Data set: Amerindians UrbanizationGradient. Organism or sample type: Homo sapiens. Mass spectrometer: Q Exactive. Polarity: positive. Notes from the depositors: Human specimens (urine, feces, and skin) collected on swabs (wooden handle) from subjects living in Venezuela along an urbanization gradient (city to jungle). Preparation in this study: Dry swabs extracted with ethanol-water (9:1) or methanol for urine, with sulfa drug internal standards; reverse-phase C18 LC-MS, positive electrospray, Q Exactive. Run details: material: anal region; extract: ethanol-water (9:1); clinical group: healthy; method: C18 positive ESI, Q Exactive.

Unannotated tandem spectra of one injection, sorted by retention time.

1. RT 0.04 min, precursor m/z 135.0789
strong (>30%): 93.045 94.053 135.079
medium (5-30%): 84.032
weak (<5%): 83.024 95.061 107.086

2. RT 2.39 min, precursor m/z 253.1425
strong (>30%): 59.050 99.044 109.065 125.060 125.096 179.070 217.122 221.129 235.132 253.142

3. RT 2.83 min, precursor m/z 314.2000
strong (>30%): 81.070 95.086 99.044 125.096 151.039 173.096 219.103 237.112 245.069 263.080

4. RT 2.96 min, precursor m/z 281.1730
strong (>30%): 281.171
medium (5-30%): 95.049 95.085 99.044 107.086 109.101 141.055 183.102 262.180 263.162

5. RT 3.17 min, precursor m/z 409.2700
strong (>30%): 85.065 95.086 99.044 107.086 109.065 121.101 123.081 125.096 127.075 149.096

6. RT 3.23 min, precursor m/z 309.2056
strong (>30%): 81.070 99.044 107.086 109.065 123.080 125.096 163.112 273.185 291.195 309.204

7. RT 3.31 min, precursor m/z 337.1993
strong (>30%): 337.198
medium (5-30%): 93.070 95.049 95.086 99.044 107.086 109.065 125.096 133.101 319.239

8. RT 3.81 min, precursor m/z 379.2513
strong (>30%): 81.070 93.070 95.086 107.086 109.065 125.096 153.091 209.117 361.238 379.249

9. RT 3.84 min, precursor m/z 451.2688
strong (>30%): 451.270
medium (5-30%): 95.086 99.044 123.081 125.096 165.091 193.121 235.095 309.166 433.258

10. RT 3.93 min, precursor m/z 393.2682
strong (>30%): 95.086 99.044 107.086 125.096 149.024 393.264
medium (5-30%): 85.065 93.070 109.065 123.081

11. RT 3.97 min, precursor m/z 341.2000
strong (>30%): 81.070 93.070 95.086 97.065 107.086 125.060 135.117 153.091 217.143 305.174

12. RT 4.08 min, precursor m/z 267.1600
strong (>30%): 71.086 93.070 95.086 99.044 99.080 107.086 209.118 249.148 249.185 267.157

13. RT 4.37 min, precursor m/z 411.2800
strong (>30%): 81.070 107.085 125.096 411.275
medium (5-30%): 93.070 95.086 99.044 121.101 199.133 223.133

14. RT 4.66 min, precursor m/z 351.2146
strong (>30%): 351.215
medium (5-30%): 70.065 81.070 93.070 95.086 107.086 109.065 109.101 167.107 333.206

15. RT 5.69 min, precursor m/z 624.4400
strong (>30%): 81.070 93.070 95.086 99.044 109.101 121.101 149.096 167.107 183.102 293.174

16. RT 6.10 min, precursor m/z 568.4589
strong (>30%): 57.034 81.070 93.070 95.086 109.101 133.101 137.096 149.096 167.107 195.102

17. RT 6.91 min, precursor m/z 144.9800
strong (>30%): 121.966
medium (5-30%): 62.929 103.956 144.982

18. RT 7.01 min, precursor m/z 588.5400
strong (>30%): 588.538
medium (5-30%): 59.050 308.296
weak (<5%): 57.070 71.086 81.070 95.086 303.192

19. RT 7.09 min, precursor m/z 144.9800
strong (>30%): 121.966
medium (5-30%): 62.929 103.956 144.982

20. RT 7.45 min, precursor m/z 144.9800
strong (>30%): 121.966
medium (5-30%): 62.930 103.956 144.982
